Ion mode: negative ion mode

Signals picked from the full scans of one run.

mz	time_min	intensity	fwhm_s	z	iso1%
184.865	16.32	3.0e1	14	-	-
543.444	16.32	1.4e1	5	-	-
265.150	16.32	1.0e1	5	-	-
495.341	16.33	3.1e1	6	-	-
902.680	16.33	1.7e1	6	-	-
482.328	16.33	1.6e1	3	-	-
789.214	16.33	6.1e0	4	-	-
201.858	16.34	3.5e1	11	-	-
686.492	16.34	1.5e1	6	-	-
510.343	16.34	3.2e0	3	-	-
805.614	16.35	2.4e1	6	-	-
887.689	16.35	1.3e1	6	1	69
511.380	16.35	5.1e0	4	-	-
198.861	16.35	1.6e1	5	-	-
293.180	16.36	2.9e1	8	-	-
433.329	16.36	8.4e0	6	-	-
263.165	16.37	2.1e1	3	-	-
485.276	16.39	2.3e1	5	-	-
597.394	16.39	1.9e1	5	-	-
407.270	16.39	1.2e1	7	-	-
145.926	16.39	1.1e1	3	-	-
467.321	16.40	2.6e1	9	-	-
585.406	16.40	9.1e0	5	-	-
162.839	16.41	2.3e1	8	-	-
178.846	16.41	9.3e0	4	-	-
574.443	16.41	4.5e1	11	-	-
925.241	16.41	2.6e1	5	-	-
102.934	16.41	1.6e1	5	-	-
713.174	16.42	2.4e1	5	-	-
406.271	16.43	3.5e1	6	-	-
197.813	16.45	3.4e1	12	-	-
425.358	16.45	2.1e1	3	-	-
220.823	16.45	1.0e1	4	-	-
183.862	16.45	7.7e0	5	-	-
197.809	16.46	3.4e1	10	-	-
482.335	16.46	1.1e1	5	-	-
698.529	16.46	1.0e1	5	-	-
123.907	16.46	9.1e0	8	-	-
925.224	16.46	3.0e1	7	-	-
667.518	16.46	2.3e1	7	-	-
308.764	16.46	7.1e0	3	-	-
325.185	16.47	2.8e1	8	-	-
339.202	16.47	1.3e1	3	-	-
118.903	16.47	1.3e1	6	-	-
197.866	16.47	1.0e1	5	-	-
132.870	16.47	8.1e0	5	-	-
195.811	16.48	3.2e1	9	-	-
263.167	16.48	2.8e1	5	-	-
641.471	16.49	9.1e0	4	-	-
132.991	16.50	6.1e0	6	-	-
613.455	16.51	3.1e1	5	-	-
465.336	16.51	2.9e1	13	-	-
199.801	16.51	1.7e1	4	-	-
807.624	16.51	1.5e1	7	-	-
164.839	16.51	1.3e1	3	-	-
141.926	16.51	5.1e0	4	-	-
234.822	16.52	3.6e1	11	-	-
185.867	16.52	9.1e0	6	-	-
178.848	16.52	6.1e0	5	-	-
120.899	16.52	6.1e0	5	-	-
524.359	16.53	3.3e1	2	-	-
160.842	16.53	2.6e1	4	-	-
685.496	16.53	1.7e1	7	-	-
293.181	16.54	2.8e1	3	-	-
120.997	16.54	2.0e1	5	-	-
681.535	16.54	2.0e1	7	-	-
135.898	16.54	1.4e1	7	-	-
197.809	16.55	3.1e1	8	-	-
125.930	16.55	2.5e1	8	-	-
670.476	16.56	1.9e1	5	-	-
102.936	16.56	1.6e1	9	-	-
485.288	16.57	2.4e1	6	-	-
114.939	16.57	1.1e1	3	-	-
915.644	16.57	8.3e0	6	-	-
218.827	16.57	2.1e1	13	-	-
657.430	16.58	1.2e1	5	-	-
795.585	16.58	7.6e0	6	-	-
614.166	16.58	5.1e0	3	-	-
553.281	16.58	5.1e0	4	-	-
199.808	16.59	1.6e1	5	-	-
695.548	16.60	1.4e1	6	-	-
465.334	16.61	2.7e1	7	-	-
888.701	16.61	1.0e1	6	-	-
168.987	16.61	6.1e0	5	-	-
713.479	16.62	4.4e1	9	-	-
114.936	16.62	1.0e1	8	-	-
585.392	16.62	9.1e0	6	-	-
806.634	16.63	2.5e1	6	-	-
926.246	16.63	2.3e1	13	-	-
639.493	16.63	9.2e0	4	-	-
495.326	16.64	3.2e1	6	-	-
641.435	16.64	1.0e1	2	-	-
265.158	16.64	1.0e1	3	-	-
120.895	16.64	7.2e0	5	-	-
721.504	16.64	7.1e0	3	-	-
714.481	16.65	2.3e1	8	1	55
713.182	16.66	3.1e1	10	-	-
178.849	16.66	1.1e1	3	-	-
118.926	16.67	7.6e0	8	-	-
218.830	16.68	2.4e1	7	-	-
160.840	16.68	1.2e1	3	-	-
368.971	16.68	6.1e0	6	-	-
573.445	16.69	2.7e1	7	-	-
523.349	16.69	1.8e1	4	-	-
184.864	16.70	2.4e1	9	-	-
135.895	16.70	1.5e1	9	-	-
713.198	16.71	2.6e1	5	-	-
132.989	16.71	6.1e0	6	-	-
201.859	16.72	2.8e1	8	-	-
220.816	16.72	8.6e0	3	-	-
927.226	16.72	8.1e0	8	-	-
114.933	16.73	1.3e1	5	-	-
218.828	16.74	3.0e1	4	-	-
437.338	16.74	1.4e1	4	-	-
162.839	16.74	1.0e1	7	-	-
169.884	16.74	5.6e0	4	-	-
216.854	16.74	1.4e1	2	-	-
760.650	16.74	7.1e0	5	-	-
467.326	16.75	3.5e1	5	-	-
293.176	16.75	2.5e1	7	-	-
509.327	16.75	2.1e1	4	-	-
926.225	16.75	1.6e1	4	-	-
202.862	16.75	1.4e1	6	-	-
123.901	16.75	8.1e0	5	-	-
683.505	16.76	4.3e1	9	-	-
423.327	16.76	2.5e1	4	-	-
263.172	16.76	2.4e1	5	-	-
407.268	16.76	1.5e1	8	-	-
692.542	16.76	1.3e1	7	-	-
125.927	16.76	1.3e1	9	-	-
182.985	16.76	1.1e1	6	-	-
235.821	16.76	1.0e1	5	-	-
461.307	16.76	6.1e0	5	-	-
459.323	16.77	1.4e1	5	-	-
198.871	16.77	1.3e1	4	-	-
505.345	16.77	4.1e0	5	-	-
682.534	16.78	1.8e1	5	-	-
277.148	16.78	1.1e1	6	-	-
691.533	16.79	2.6e1	10	-	-
759.618	16.79	1.8e1	8	-	-
102.935	16.79	1.2e1	7	-	-
671.518	16.80	1.3e1	5	-	-
114.938	16.80	1.3e1	8	-	-
808.626	16.80	1.1e1	3	-	-
395.257	16.80	9.1e0	9	-	-
144.922	16.81	3.1e1	5	-	-
681.519	16.81	1.8e1	3	-	-
713.187	16.82	2.7e1	10	1	56
132.870	16.82	9.6e0	4	-	-
325.188	16.83	2.8e1	3	-	-
495.321	16.83	2.7e1	6	-	-
132.898	16.83	8.1e0	7	-	-
234.824	16.84	3.6e1	4	-	-
573.441	16.84	1.7e1	6	-	-
465.342	16.85	3.5e1	8	-	-
495.307	16.85	2.4e1	5	-	-
493.342	16.85	1.1e1	5	-	-
692.549	16.85	1.0e1	5	-	-
406.267	16.85	3.6e1	5	-	-
713.500	16.85	2.7e1	12	-	-
641.448	16.85	1.2e1	6	-	-
137.888	16.85	7.1e0	3	-	-
572.435	16.86	3.5e1	4	-	-
496.332	16.86	1.0e1	8	-	-
797.619	16.86	7.6e0	4	-	-
694.536	16.86	7.1e0	5	-	-
236.821	16.87	1.7e1	6	-	-
684.509	16.87	1.7e1	3	-	-
168.987	16.87	7.8e0	5	-	-
485.290	16.88	3.4e1	10	-	-
423.318	16.88	9.5e0	5	-	-
919.678	16.88	9.1e0	3	-	-
714.480	16.88	9.1e0	5	-	-
577.431	16.88	7.5e0	3	-	-
150.891	16.88	7.1e0	6	-	-
513.399	16.88	5.1e0	5	-	-
668.495	16.89	9.1e0	5	-	-
1002.251	16.89	6.1e0	3	-	-
806.623	16.90	3.5e1	6	-	-
218.828	16.90	3.0e1	4	-	-
201.857	16.90	3.3e1	5	-	-
698.524	16.90	2.7e1	7	-	-
481.329	16.90	2.5e1	5	-	-
219.833	16.90	1.1e1	5	-	-
145.926	16.90	9.1e0	8	-	-
144.927	16.91	4.4e1	9	-	-
425.104	16.91	1.3e1	7	-	-
877.671	16.91	7.1e0	4	-	-
713.175	16.93	2.5e1	6	-	-
407.270	16.93	1.8e1	5	-	-
125.928	16.95	1.3e1	7	-	-
578.454	16.95	5.2e0	4	-	-
667.517	16.96	2.1e1	6	-	-
714.498	16.96	1.2e1	7	-	-
833.183	16.96	5.1e0	6	-	-
144.923	16.96	4.2e1	4	-	-
714.184	16.96	1.6e1	5	-	-
277.151	16.96	1.3e1	5	-	-
505.334	16.97	1.8e1	3	-	-
709.525	16.97	1.5e1	4	-	-
679.416	17.00	2.8e1	4	-	-
779.620	17.00	6.1e0	3	-	-
763.606	17.01	1.5e1	5	-	-
645.548	17.01	9.2e0	5	-	-
833.607	17.01	8.6e0	6	-	-
406.273	17.01	3.4e1	6	-	-
572.439	17.02	3.4e1	6	-	-
1001.273	17.02	1.2e1	4	-	-
197.812	17.03	2.9e1	3	-	-
195.814	17.03	2.7e1	7	-	-
184.864	17.03	2.4e1	11	-	-
325.189	17.03	2.3e1	5	-	-
216.854	17.03	1.9e1	5	-	-
901.681	17.03	1.9e1	6	-	-
293.176	17.03	1.7e1	10	-	-
815.593	17.03	1.3e1	4	-	-
761.634	17.03	7.1e0	4	-	-
925.230	17.04	3.3e1	6	-	-
184.868	17.04	2.7e1	6	-	-
695.546	17.04	1.9e1	4	-	-
573.433	17.04	1.9e1	3	-	-
114.936	17.04	1.6e1	17	-	-
118.933	17.04	1.4e1	8	-	-
180.840	17.04	1.0e1	4	-	-
160.841	17.05	1.8e1	5	-	-
197.860	17.05	1.5e1	5	-	-
637.146	17.05	1.4e1	4	-	-
162.844	17.05	1.3e1	4	-	-
795.586	17.05	1.2e1	6	-	-
198.864	17.06	1.5e1	2	-	-
715.186	17.06	9.1e0	3	-	-
517.334	17.06	5.1e0	4	-	-
236.818	17.07	3.5e1	5	-	-
220.823	17.07	3.0e1	7	-	-
222.846	17.07	1.9e1	4	-	-
202.861	17.07	1.6e1	7	-	-
197.853	17.07	1.2e1	6	-	-
201.858	17.07	4.0e1	11	-	-
541.422	17.07	2.8e1	6	-	-
695.536	17.07	2.0e1	7	-	-
137.889	17.07	1.1e1	7	-	-
113.928	17.08	3.7e1	4	-	-
132.899	17.08	1.8e1	7	-	-
139.944	17.08	7.0e0	4	-	-
699.508	17.09	4.3e1	3	1	55
457.330	17.09	5.4e0	7	-	-
713.180	17.10	2.7e1	10	-	-
667.519	17.10	2.2e1	6	-	-
102.938	17.11	1.8e1	4	-	-
232.822	17.11	1.1e1	4	-	-
1340.026	17.11	6.1e0	6	-	-
437.340	17.12	4.3e1	7	-	-
395.261	17.12	1.1e1	3	-	-
577.427	17.12	1.2e1	5	-	-
132.929	17.12	7.9e0	7	-	-
718.964	17.12	7.3e0	5	-	-
807.648	17.13	2.1e1	3	-	-
573.434	17.13	1.7e1	7	-	-
235.818	17.13	1.6e1	4	-	-
145.930	17.14	1.3e1	4	-	-
693.575	17.14	9.1e0	6	-	-
120.896	17.14	9.1e0	5	-	-
902.708	17.14	9.1e0	5	-	-
586.400	17.15	1.8e1	3	-	-
637.165	17.15	1.7e1	5	-	-
649.239	17.16	2.9e1	4	-	-
759.623	17.16	2.5e1	13	-	-
819.549	17.16	8.1e0	3	-	-
571.379	17.17	2.7e1	4	-	-
667.512	17.17	1.9e1	4	-	-
463.213	17.17	7.1e0	6	-	-
568.972	17.17	5.1e0	3	-	-
279.164	17.17	1.0e1	3	-	-
797.583	17.17	9.1e0	6	-	-
707.501	17.17	6.1e0	3	-	-
763.607	17.18	1.0e1	4	-	-
178.850	17.18	8.1e0	4	-	-
168.989	17.18	6.1e0	5	-	-
102.936	17.19	1.1e1	8	-	-
312.836	17.19	8.1e0	4	-	-
406.276	17.20	4.8e1	10	-	-
926.244	17.20	2.2e1	5	-	-
795.582	17.20	1.2e1	4	-	-
709.533	17.21	1.8e1	6	-	-
265.153	17.21	1.3e1	4	-	-
162.839	17.21	5.9e0	4	-	-
113.926	17.22	4.6e1	16	-	-
160.919	17.22	7.1e0	7	-	-
198.867	17.23	1.5e1	5	-	-
803.591	17.23	7.1e0	4	-	-
691.525	17.23	2.6e1	9	-	-
572.435	17.23	2.3e1	12	-	-
789.230	17.23	1.1e1	4	-	-
236.819	17.24	3.0e1	10	-	-
807.629	17.24	2.7e1	7	-	-
184.867	17.24	2.6e1	6	-	-
518.965	17.24	6.1e0	6	-	-
150.891	17.25	1.7e1	19	-	-
528.459	17.25	1.1e1	5	-	-
409.267	17.26	8.1e0	4	-	-
737.574	17.27	1.4e1	7	-	-
903.697	17.27	8.1e0	10	-	-
925.252	17.28	3.3e1	7	-	-
182.986	17.28	1.5e1	7	-	-
114.935	17.28	1.3e1	3	-	-
725.526	17.28	1.3e1	8	-	-
395.263	17.28	8.1e0	5	-	-
485.291	17.28	4.2e1	4	-	-
220.824	17.28	2.7e1	6	-	-
712.539	17.28	1.1e1	6	-	-
139.942	17.28	6.4e0	5	-	-
218.830	17.29	4.7e1	5	-	-
473.256	17.29	1.6e1	3	-	-
132.865	17.29	1.4e1	6	-	-
714.204	17.29	1.2e1	5	-	-
902.676	17.29	8.1e0	3	-	-
759.632	17.30	2.5e1	7	-	-
132.900	17.30	2.0e1	5	-	-
485.285	17.31	3.9e1	8	-	-
637.147	17.31	1.0e1	4	-	-
915.686	17.32	1.6e1	6	-	-
132.869	17.32	1.3e1	6	-	-
368.977	17.32	1.1e1	10	-	-
713.506	17.33	1.0e1	4	-	-
132.988	17.33	6.1e0	4	-	-
665.164	17.33	5.0e0	5	-	-
202.863	17.34	1.7e1	5	-	-
710.539	17.34	1.6e1	4	-	-
162.845	17.34	1.1e1	4	-	-
682.524	17.34	1.9e1	6	-	-
102.936	17.34	1.4e1	4	-	-
195.808	17.34	1.3e1	4	-	-
407.270	17.35	2.3e1	5	-	-
714.185	17.35	1.5e1	6	-	-
806.637	17.36	4.5e1	9	-	-
541.437	17.37	9.1e0	4	-	-
218.826	17.39	4.7e1	11	-	-
201.859	17.39	3.5e1	6	-	-
599.395	17.39	1.3e1	4	-	-
113.927	17.39	4.6e1	29	-	-
700.500	17.39	2.8e1	6	-	-
293.182	17.39	1.8e1	4	-	-
495.345	17.39	1.7e1	3	-	-
681.536	17.40	3.4e1	11	-	-
713.188	17.40	2.5e1	5	-	-
182.987	17.40	2.2e1	5	-	-
901.686	17.40	1.5e1	5	-	-
637.159	17.40	1.3e1	8	-	-
685.492	17.40	9.1e0	5	-	-
759.616	17.41	2.4e1	11	1	71
132.907	17.41	2.0e1	6	-	-
219.829	17.41	1.3e1	4	-	-
425.110	17.41	1.2e1	2	-	-
789.229	17.41	1.2e1	8	-	-
135.896	17.42	4.4e1	28	-	-
683.492	17.42	3.9e1	5	-	-
132.901	17.42	3.2e1	8	-	-
312.844	17.42	1.1e1	7	-	-
807.624	17.43	3.1e1	10	-	-
236.816	17.43	3.0e1	8	-	-
737.572	17.43	1.6e1	2	-	-
169.873	17.43	5.1e0	4	-	-
408.268	17.43	5.1e0	6	-	-
681.525	17.44	3.8e1	5	-	-
710.604	17.44	7.1e0	4	-	-
699.512	17.45	4.5e1	2	-	-
118.901	17.45	3.2e1	13	-	-
198.862	17.45	1.6e1	7	-	-
142.946	17.45	5.1e0	3	-	-
120.899	17.45	1.8e1	10	-	-
160.847	17.45	1.1e1	5	-	-
132.871	17.45	1.0e1	4	-	-
482.345	17.46	2.4e1	4	-	-
585.393	17.46	9.1e0	4	-	-
468.329	17.47	3.1e1	9	-	-
368.985	17.47	9.1e0	7	-	-
705.438	17.49	1.2e1	5	-	-
483.347	17.49	9.1e0	4	-	-
135.900	17.50	4.5e1	4	-	-
695.542	17.50	2.7e1	5	-	-
473.262	17.50	1.8e1	4	-	-
137.891	17.50	1.6e1	5	-	-
150.890	17.50	1.5e1	10	-	-
1001.266	17.50	1.2e1	10	-	-
132.924	17.50	1.2e1	4	-	-
195.814	17.50	1.1e1	4	-	-
699.491	17.51	3.3e1	4	-	-
901.658	17.51	1.8e1	6	-	-
339.199	17.51	1.6e1	5	-	-
725.513	17.52	1.0e1	3	-	-
277.146	17.52	8.1e0	3	-	-
218.825	17.53	4.4e1	4	1	25
452.345	17.53	2.3e1	7	-	-
145.927	17.53	1.2e1	4	-	-
160.839	17.53	8.1e0	4	-	-
132.997	17.53	5.1e0	4	-	-
926.237	17.54	2.2e1	4	-	-
437.353	17.54	1.4e1	2	-	-
264.164	17.54	9.1e0	8	-	-
160.918	17.54	7.0e0	3	-	-
